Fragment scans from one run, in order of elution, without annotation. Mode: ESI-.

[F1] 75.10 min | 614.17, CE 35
291.66 [0.11], 331.43 [0.07], 376.95 [0.12], 429.06 [0.05], 481.51 [0.10], 490.17 [0.06], 515.23 [0.05], 540.30 [0.09], 545.30 [0.07], 568.07 [1.00], 575.82 [0.20], 577.30 [0.13], 596.73 [0.24], 597.59 [0.18], 604.54 [0.10]

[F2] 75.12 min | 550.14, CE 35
201.81 [0.21], 219.89 [0.99], 454.25 [1.00], 492.00 [0.04], 504.01 [0.14], 513.88 [0.09], 514.48 [0.25], 531.59 [0.10]

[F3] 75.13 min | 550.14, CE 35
203.88 [0.09], 220.08 [0.11], 221.92 [0.76], 454.35 [0.06], 456.16 [1.00], 466.04 [0.07], 473.17 [0.05], 506.23 [0.19], 514.32 [0.17], 516.26 [0.43], 534.54 [0.10]

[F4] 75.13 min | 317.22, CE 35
299.28 [1.00]

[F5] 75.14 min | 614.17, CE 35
232.00 [0.13], 251.29 [0.43], 284.96 [0.22], 464.43 [0.19], 516.20 [0.06], 549.22 [0.21], 551.96 [0.21], 555.90 [0.13], 556.67 [0.52], 567.10 [0.32], 568.39 [1.00], 569.42 [0.27], 570.82 [0.27], 595.44 [0.36], 596.41 [0.49], 597.16 [0.19]

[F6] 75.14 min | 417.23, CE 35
167.99 [0.04], 217.25 [0.13], 227.30 [0.05], 251.00 [0.05], 254.84 [0.09], 260.98 [0.10], 289.27 [0.10], 291.01 [0.07], 326.55 [0.04], 332.72 [0.14], 335.48 [0.14], 337.14 [0.08], 342.22 [0.04], 343.13 [0.12], 345.12 [0.20], 350.10 [0.18], 353.37 [0.57], 355.14 [0.24], 359.23 [0.11], 360.12 [0.07], 371.09 [1.00], 373.28 [0.99], 374.08 [0.25], 381.21 [0.24], 384.97 [0.23], 399.17 [0.48], 409.16 [0.10], 413.56 [0.11]

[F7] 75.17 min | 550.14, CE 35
203.81 [0.11], 219.94 [0.07], 221.91 [0.54], 454.17 [0.06], 456.23 [1.00], 506.15 [0.13], 514.28 [0.13], 516.23 [0.21], 537.61 [0.07]

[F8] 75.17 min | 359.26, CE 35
340.66 [0.06], 341.32 [1.00], 343.48 [0.06]

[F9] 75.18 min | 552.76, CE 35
203.84 [0.30], 219.85 [0.21], 221.92 [1.00], 223.03 [0.06], 342.35 [0.05], 456.22 [0.86], 457.37 [0.16], 506.73 [0.13], 507.61 [0.10], 514.57 [0.10], 515.99 [0.43], 517.13 [0.09], 534.39 [0.06], 535.20 [0.10]

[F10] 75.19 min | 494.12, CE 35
443.35 [0.04], 447.42 [0.09], 448.08 [0.11], 450.21 [0.05], 455.19 [0.23], 456.21 [1.00], 457.22 [0.55], 458.35 [0.55], 475.41 [0.10], 476.53 [0.07]

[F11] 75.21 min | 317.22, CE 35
299.25 [1.00], 301.16 [0.04]

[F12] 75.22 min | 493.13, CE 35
454.20 [0.51], 455.32 [0.27], 456.26 [1.00], 457.29 [0.48]

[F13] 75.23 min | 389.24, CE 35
247.20 [0.10], 261.10 [0.05], 275.31 [0.08], 289.26 [0.06], 301.43 [0.05], 303.23 [0.06], 343.17 [0.18], 353.41 [0.06], 357.31 [0.05], 371.31 [1.00], 372.39 [0.10], 373.47 [0.06]

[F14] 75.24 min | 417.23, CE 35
241.08 [0.09], 274.96 [0.06], 289.30 [0.06], 327.46 [0.07], 335.36 [0.04], 353.37 [0.60], 355.35 [0.06], 368.23 [0.06], 371.07 [0.49], 373.33 [1.00], 375.11 [0.09], 398.02 [0.12], 399.16 [0.58], 400.20 [0.21], 417.14 [0.04]

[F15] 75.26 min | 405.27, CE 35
341.45 [0.25], 359.35 [1.00], 387.30 [0.10]

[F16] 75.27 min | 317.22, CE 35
299.27 [1.00], 301.28 [0.05]

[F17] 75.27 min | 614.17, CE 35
245.23 [0.13], 263.84 [0.08], 298.94 [0.15], 313.27 [0.19], 346.94 [0.14], 471.62 [0.06], 480.00 [0.16], 494.13 [0.06], 549.58 [0.66], 551.24 [0.87], 563.21 [0.06], 568.08 [1.00], 569.87 [0.35], 570.77 [0.08], 576.38 [0.22], 577.59 [0.17], 579.55 [0.34], 584.84 [0.13], 590.19 [0.11], 595.63 [0.35], 596.61 [0.50], 604.99 [0.24]

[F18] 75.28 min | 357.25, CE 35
201.17 [0.05], 285.41 [0.05], 297.33 [0.11], 299.53 [0.05], 311.04 [0.05], 321.41 [0.08], 323.28 [0.08], 339.31 [1.00], 341.32 [0.12]

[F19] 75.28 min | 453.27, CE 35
200.97 [0.06], 407.35 [1.00], 435.08 [0.07]

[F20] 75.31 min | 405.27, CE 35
341.33 [0.27], 359.23 [1.00], 387.38 [0.08]

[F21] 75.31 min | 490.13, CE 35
454.32 [1.00]

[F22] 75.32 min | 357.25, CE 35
285.28 [0.05], 297.14 [0.04], 299.28 [0.04], 311.14 [0.05], 313.25 [0.05], 323.35 [0.14], 339.32 [1.00], 341.43 [0.16]

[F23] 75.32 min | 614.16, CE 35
218.98 [0.14], 255.31 [0.20], 353.31 [0.14], 429.53 [0.08], 440.29 [0.17], 459.25 [0.21], 463.40 [0.66], 465.16 [0.36], 491.19 [0.16], 496.14 [0.25], 516.36 [0.17], 534.30 [0.35], 537.18 [0.38], 542.60 [0.41], 545.30 [0.29], 551.37 [0.42], 552.86 [0.50], 556.13 [0.18], 560.32 [0.32], 567.37 [0.20], 570.11 [0.55], 577.22 [0.39], 578.09 [0.96], 595.65 [1.00], 596.57 [0.69], 604.34 [0.18], 605.33 [0.58], 611.25 [0.12]

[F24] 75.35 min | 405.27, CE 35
341.33 [0.22], 359.21 [1.00], 387.17 [0.14]

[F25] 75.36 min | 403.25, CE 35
335.12 [0.06], 339.25 [0.86], 357.22 [1.00], 359.42 [0.09], 385.23 [0.31], 386.81 [0.04]

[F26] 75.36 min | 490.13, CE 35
454.29 [1.00]

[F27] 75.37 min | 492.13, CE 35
445.46 [0.06], 446.30 [0.04], 454.25 [0.44], 455.19 [0.44], 456.25 [1.00], 473.69 [0.05]

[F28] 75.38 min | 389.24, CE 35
205.23 [0.10], 219.18 [0.05], 261.08 [0.06], 275.18 [0.11], 289.29 [0.07], 297.11 [0.07], 301.17 [0.04], 317.35 [0.04], 329.32 [0.08], 343.27 [0.16], 353.39 [0.06], 371.29 [1.00], 372.48 [0.16], 373.34 [0.07]

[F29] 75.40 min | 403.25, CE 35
233.03 [0.05], 272.99 [0.05], 339.30 [1.00], 357.29 [1.00], 367.31 [0.17], 385.24 [0.18]

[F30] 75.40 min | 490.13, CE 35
454.30 [1.00]

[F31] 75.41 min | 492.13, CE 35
445.27 [0.09], 446.27 [0.04], 454.26 [0.39], 455.25 [0.24], 456.26 [1.00]

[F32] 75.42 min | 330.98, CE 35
267.05 [0.05], 285.06 [0.15], 287.05 [0.05], 312.41 [0.11], 313.33 [1.00]

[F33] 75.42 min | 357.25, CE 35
299.34 [0.06], 311.09 [0.06], 323.25 [0.08], 339.27 [1.00], 341.37 [0.10]

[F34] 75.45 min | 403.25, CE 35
294.85 [0.05], 339.41 [0.64], 357.18 [1.00], 378.22 [0.10], 384.65 [0.08], 385.36 [0.20], 395.32 [0.04]

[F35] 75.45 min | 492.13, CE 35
445.42 [0.11], 454.30 [0.47], 455.49 [0.36], 456.36 [1.00], 473.56 [0.04]

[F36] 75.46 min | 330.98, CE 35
234.97 [0.05], 285.14 [0.14], 286.70 [0.04], 312.40 [0.05], 313.33 [1.00], 314.43 [0.04]

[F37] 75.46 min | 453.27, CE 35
407.40 [1.00], 435.20 [0.09]

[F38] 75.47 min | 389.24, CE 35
219.00 [0.10], 233.14 [0.04], 247.18 [0.20], 261.39 [0.07], 273.08 [0.06], 275.28 [0.12], 287.36 [0.10], 289.33 [0.10], 293.13 [0.04], 303.38 [0.05], 320.96 [0.06], 339.32 [0.05], 343.17 [0.25], 351.27 [0.06], 353.35 [0.07], 371.27 [1.00], 372.31 [0.27], 373.44 [0.10], 374.57 [0.04]

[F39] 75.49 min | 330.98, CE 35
235.05 [0.10], 285.04 [0.08], 313.24 [1.00], 314.25 [0.05]

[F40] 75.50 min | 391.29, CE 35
327.40 [0.23], 337.08 [0.04], 345.23 [1.00], 355.14 [0.06], 373.18 [0.22]

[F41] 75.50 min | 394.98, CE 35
331.10 [1.00], 376.45 [0.04]

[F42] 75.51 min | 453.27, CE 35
200.86 [0.04], 407.33 [1.00], 435.20 [0.07]

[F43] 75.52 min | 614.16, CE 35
232.82 [0.14], 272.45 [0.29], 283.80 [0.20], 297.76 [0.08], 301.22 [0.32], 346.53 [0.34], 451.45 [0.33], 454.14 [0.18], 522.72 [0.12], 528.18 [0.19], 534.29 [0.07], 542.15 [0.20], 551.63 [0.09], 552.56 [0.16], 559.02 [0.22], 567.31 [0.06], 568.29 [0.80], 569.45 [0.07], 570.90 [0.54], 572.54 [0.35], 574.95 [0.30], 577.66 [0.22], 584.71 [0.25], 586.67 [0.09], 591.24 [0.19], 596.16 [1.00], 605.06 [0.33]

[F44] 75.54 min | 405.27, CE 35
310.95 [0.22], 312.05 [0.05], 329.09 [0.08], 343.30 [0.38], 361.25 [0.38], 389.27 [1.00], 390.12 [0.05]

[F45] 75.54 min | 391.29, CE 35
315.37 [0.05], 323.05 [0.07], 327.43 [0.22], 337.33 [0.08], 345.25 [1.00], 355.55 [0.07], 373.30 [0.32]

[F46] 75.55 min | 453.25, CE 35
407.37 [1.00], 435.22 [0.07]

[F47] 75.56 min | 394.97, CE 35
331.09 [1.00], 349.26 [0.04], 351.20 [0.04], 376.35 [0.04], 377.48 [0.07]

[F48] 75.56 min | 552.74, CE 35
203.79 [0.31], 219.77 [0.18], 221.89 [0.75], 222.93 [0.05], 456.30 [1.00], 457.30 [0.12], 457.96 [0.05], 484.83 [0.04], 491.25 [0.07], 506.27 [0.05], 507.12 [0.09], 508.25 [0.06], 514.43 [0.15], 515.25 [0.09], 516.25 [0.20], 517.26 [0.10], 527.12 [0.05], 534.28 [0.06], 535.06 [0.07]

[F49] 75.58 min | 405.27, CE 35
310.97 [0.16], 329.46 [0.08], 343.41 [0.32], 361.23 [0.32], 389.36 [1.00]

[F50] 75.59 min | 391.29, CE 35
267.17 [0.04], 327.28 [0.14], 345.18 [1.00], 355.42 [0.04], 372.24 [0.04], 373.29 [0.14]

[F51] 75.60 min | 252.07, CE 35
160.72 [0.03], 179.95 [0.02], 194.88 [0.03], 197.17 [0.04], 205.16 [0.04], 208.23 [0.15], 209.28 [0.03], 210.09 [0.02], 214.96 [0.02], 223.44 [0.24], 224.24 [0.10], 225.23 [0.09], 233.40 [0.09], 252.14 [1.00]

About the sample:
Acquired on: LTQ-FT (Thermo Fisher Scientific)
Sample: blank or medium control
Title: LC-MS analysis of parsley
